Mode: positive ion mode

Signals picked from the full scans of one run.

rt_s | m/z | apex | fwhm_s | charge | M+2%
671 | 155.968 | 4.1e0 | 11 | - | -
671 | 102.012 | 4.1e0 | 6 | - | -
671 | 113.018 | 1.6e1 | 12 | - | -
671 | 165.988 | 9.1e0 | 3 | - | -
671 | 532.337 | 5.1e0 | 4 | - | -
671 | 101.009 | 4.1e0 | 5 | - | -
672 | 115.970 | 1.7e1 | 5 | - | -
672 | 243.885 | 8.1e0 | 4 | - | -
672 | 110.981 | 4.4e0 | 7 | - | -
673 | 158.012 | 1.6e1 | 4 | - | -
673 | 497.305 | 9.1e0 | 8 | - | -
673 | 430.896 | 3.0e0 | 2 | - | -
673 | 114.016 | 5.5e0 | 3 | - | -
674 | 186.960 | 3.7e1 | 14 | - | -
674 | 100.012 | 7.1e0 | 3 | - | -
674 | 112.519 | 2.1e1 | 8 | - | -
674 | 182.198 | 4.1e0 | 6 | - | -
674 | 403.168 | 3.0e0 | 5 | - | -
675 | 143.962 | 2.1e1 | 5 | - | -
675 | 505.265 | 2.6e1 | 4 | - | -
676 | 110.021 | 3.2e1 | 36 | - | -
676 | 145.953 | 1.2e1 | 3 | - | -
676 | 169.985 | 1.2e1 | 6 | - | -
676 | 569.284 | 2.0e0 | 5 | - | -
677 | 111.983 | 1.4e1 | 4 | - | -
677 | 354.284 | 1.0e1 | 5 | - | -
677 | 130.010 | 7.1e0 | 5 | - | -
677 | 101.507 | 7.1e0 | 3 | - | -
677 | 582.208 | 2.5e0 | 4 | - | -
677 | 558.187 | 1.6e1 | 7 | - | -
677 | 537.315 | 1.1e1 | 4 | - | -
677 | 632.201 | 7.1e0 | 5 | - | -
677 | 153.132 | 4.1e0 | 3 | - | -
678 | 259.215 | 1.0e1 | 6 | - | -
678 | 102.032 | 8.1e0 | 5 | - | -
678 | 562.198 | 6.1e0 | 4 | - | -
678 | 147.967 | 5.1e0 | 3 | - | -
678 | 100.956 | 3.0e0 | 6 | - | -
678 | 139.995 | 3.1e1 | 4 | - | -
678 | 561.185 | 2.0e1 | 4 | - | -
678 | 506.243 | 9.1e0 | 5 | - | -
679 | 130.971 | 2.6e1 | 8 | - | -
679 | 128.955 | 2.6e1 | 11 | - | -
679 | 507.277 | 2.2e1 | 7 | - | -
680 | 527.249 | 1.9e1 | 9 | - | -
680 | 100.012 | 8.1e0 | 3 | - | -
681 | 113.019 | 1.4e1 | 3 | - | -
681 | 596.295 | 5.1e0 | 5 | - | -
681 | 113.520 | 3.0e0 | 4 | - | -
681 | 470.245 | 1.5e1 | 7 | - | -
681 | 482.327 | 9.4e0 | 4 | - | -
681 | 114.018 | 5.1e0 | 8 | - | -
682 | 140.997 | 2.0e1 | 3 | - | -
682 | 159.963 | 6.1e0 | 3 | - | -
683 | 261.225 | 8.1e0 | 4 | - | -
684 | 139.991 | 3.0e1 | 3 | - | -
684 | 101.510 | 6.1e0 | 7 | - | -
684 | 542.325 | 1.2e1 | 4 | - | -
684 | 489.259 | 9.1e0 | 7 | - | -
684 | 171.991 | 8.1e0 | 3 | - | -
685 | 333.256 | 2.9e1 | 4 | - | -
685 | 452.251 | 1.9e1 | 5 | - | -
685 | 169.980 | 8.1e0 | 6 | - | -
685 | 109.023 | 3.0e0 | 4 | - | -
686 | 115.967 | 2.0e1 | 7 | - | -
686 | 412.225 | 1.1e1 | 3 | - | -
686 | 112.966 | 9.1e0 | 4 | - | -
686 | 112.518 | 1.3e1 | 6 | - | -
686 | 480.303 | 9.7e0 | 4 | - | -
687 | 635.221 | 2.0e1 | 9 | - | -
687 | 184.995 | 1.9e1 | 4 | - | -
687 | 102.031 | 9.1e0 | 5 | - | -
687 | 184.081 | 5.1e0 | 4 | - | -
687 | 130.969 | 2.2e1 | 4 | - | -
687 | 313.907 | 4.1e0 | 5 | - | -
688 | 537.314 | 3.0e1 | 4 | - | -
688 | 117.971 | 1.0e1 | 4 | - | -
689 | 145.936 | 7.2e0 | 4 | - | -
689 | 109.521 | 5.1e0 | 3 | - | -
689 | 568.249 | 1.1e1 | 6 | - | -
689 | 153.004 | 4.1e0 | 6 | - | -
689 | 187.984 | 3.0e0 | 4 | - | -
689 | 1818.093 | 2.0e0 | 5 | - | -
690 | 633.209 | 1.7e1 | 4 | - | -
690 | 338.281 | 1.5e1 | 6 | - | -
690 | 445.306 | 3.0e0 | 3 | - | -
691 | 661.126 | 5.1e0 | 4 | - | -
691 | 200.000 | 3.0e0 | 3 | - | -
691 | 572.233 | 3.0e0 | 4 | - | -
691 | 155.992 | 2.0e0 | 5 | - | -
691 | 487.258 | 3.5e1 | 5 | - | -
691 | 337.279 | 3.4e1 | 8 | - | -
691 | 140.998 | 1.9e1 | 3 | - | -
691 | 100.012 | 1.6e1 | 5 | - | -
691 | 620.292 | 5.1e0 | 4 | - | -
691 | 596.322 | 4.1e0 | 4 | - | -
692 | 112.521 | 2.1e1 | 5 | - | -
692 | 469.236 | 2.1e1 | 5 | - | -
692 | 109.028 | 5.1e0 | 4 | - | -
692 | 171.998 | 1.0e1 | 5 | - | -
692 | 114.019 | 7.1e0 | 4 | - | -
693 | 128.952 | 2.5e1 | 5 | - | -
693 | 635.238 | 7.4e0 | 5 | - | -
693 | 506.294 | 4.1e0 | 5 | - | -
693 | 143.963 | 2.6e1 | 7 | - | -
693 | 243.211 | 5.1e0 | 6 | - | -
693 | 519.153 | 3.0e0 | 4 | - | -
694 | 537.306 | 2.6e1 | 7 | - | -
694 | 130.972 | 2.2e1 | 9 | - | -
694 | 532.345 | 1.1e1 | 5 | - | -
694 | 582.004 | 2.0e0 | 5 | - | -
695 | 479.304 | 3.6e1 | 3 | - | -
695 | 597.323 | 1.4e1 | 4 | - | -
695 | 243.896 | 1.1e1 | 6 | - | -
695 | 579.303 | 2.0e1 | 4 | - | -
696 | 166.001 | 9.8e0 | 7 | - | -
696 | 487.245 | 3.8e1 | 6 | - | -
697 | 280.245 | 1.3e1 | 10 | - | -
697 | 145.964 | 1.0e1 | 7 | - | -
697 | 113.519 | 3.0e0 | 5 | - | -
697 | 112.519 | 1.8e1 | 21 | - | -
697 | 110.523 | 8.9e0 | 12 | - | -
697 | 508.286 | 7.1e0 | 8 | - | -
697 | 146.983 | 7.1e0 | 8 | - | -
697 | 229.055 | 4.1e0 | 4 | - | -
697 | 480.340 | 4.1e0 | 4 | - | -
698 | 286.920 | 4.1e0 | 4 | - | -
698 | 130.010 | 9.1e0 | 4 | - | -
699 | 479.295 | 2.5e1 | 4 | - | -
699 | 156.987 | 1.0e1 | 6 | - | -
699 | 138.979 | 5.1e0 | 4 | - | -
699 | 412.198 | 3.3e0 | 5 | - | -
699 | 102.008 | 3.0e0 | 4 | - | -
699 | 467.146 | 3.0e0 | 5 | - | -
700 | 300.990 | 4.1e0 | 4 | - | -
700 | 637.227 | 5.1e0 | 5 | - | -
701 | 579.295 | 2.7e1 | 7 | - | -
701 | 102.034 | 7.1e0 | 4 | - | -
701 | 166.010 | 5.7e0 | 3 | - | -
701 | 114.010 | 5.1e0 | 5 | - | -
701 | 275.209 | 2.0e0 | 3 | - | -
701 | 143.961 | 2.6e1 | 3 | - | -
701 | 130.969 | 1.9e1 | 7 | - | -
702 | 141.007 | 1.3e1 | 4 | - | -
702 | 471.269 | 1.2e1 | 4 | - | -
702 | 117.967 | 8.3e0 | 4 | - | -
702 | 111.898 | 2.0e0 | 5 | - | -
702 | 113.020 | 1.8e1 | 6 | - | -
702 | 241.881 | 1.2e1 | 3 | - | -
703 | 153.987 | 1.1e1 | 3 | - | -
703 | 537.310 | 1.3e1 | 4 | - | -
703 | 532.377 | 7.1e0 | 3 | - | -
704 | 141.960 | 3.1e1 | 5 | - | -
704 | 496.346 | 1.8e1 | 7 | - | -
704 | 163.990 | 5.1e0 | 3 | - | -
704 | 101.072 | 1.1e1 | 4 | - | -
705 | 115.971 | 2.3e1 | 4 | - | -
705 | 153.961 | 6.1e0 | 4 | - | -
705 | 143.966 | 2.4e1 | 4 | - | -
705 | 141.997 | 1.0e1 | 6 | - | -
705 | 101.505 | 5.1e0 | 5 | - | -
706 | 158.002 | 1.0e1 | 4 | - | -
706 | 354.284 | 8.1e0 | 5 | - | -
706 | 184.987 | 3.1e1 | 10 | - | -
706 | 522.293 | 1.7e1 | 7 | - | -
706 | 154.993 | 1.3e1 | 5 | - | -
706 | 110.520 | 7.1e0 | 6 | - | -
706 | 146.987 | 5.1e0 | 8 | - | -
706 | 171.160 | 3.0e0 | 6 | - | -
707 | 115.966 | 2.2e1 | 10 | - | -
707 | 137.971 | 7.1e0 | 4 | - | -
707 | 532.351 | 6.1e0 | 4 | - | -
707 | 103.960 | 3.0e0 | 4 | - | -
707 | 204.975 | 3.0e0 | 5 | - | -
707 | 117.966 | 1.0e1 | 3 | - | -
707 | 142.992 | 7.1e0 | 4 | - | -
707 | 111.742 | 2.0e0 | 4 | - | -
708 | 167.991 | 5.1e0 | 4 | - | -
708 | 281.248 | 2.0e0 | 5 | - | -
708 | 113.965 | 3.7e1 | 9 | - | -
708 | 109.026 | 5.1e0 | 4 | - | -
709 | 130.013 | 5.1e0 | 4 | - | -
709 | 126.971 | 3.6e0 | 3 | - | -
709 | 317.282 | 2.0e0 | 4 | - | -
710 | 335.162 | 5.1e0 | 4 | - | -
710 | 436.371 | 2.0e0 | 4 | - | -
710 | 128.953 | 2.5e1 | 12 | - | -
710 | 153.987 | 7.1e0 | 3 | - | -
711 | 102.017 | 6.5e0 | 2 | - | -
711 | 577.396 | 4.1e0 | 4 | - | -
712 | 130.967 | 1.9e1 | 10 | - | -
712 | 143.964 | 2.6e1 | 5 | - | -
712 | 128.957 | 2.4e1 | 5 | - | -
712 | 115.971 | 1.9e1 | 5 | - | -
713 | 433.257 | 1.4e1 | 4 | - | -
713 | 141.998 | 1.1e1 | 4 | - | -
713 | 144.989 | 7.1e0 | 4 | - | -
713 | 101.509 | 7.1e0 | 10 | - | -
713 | 101.067 | 6.1e0 | 5 | - | -
713 | 101.072 | 9.1e0 | 8 | - | -
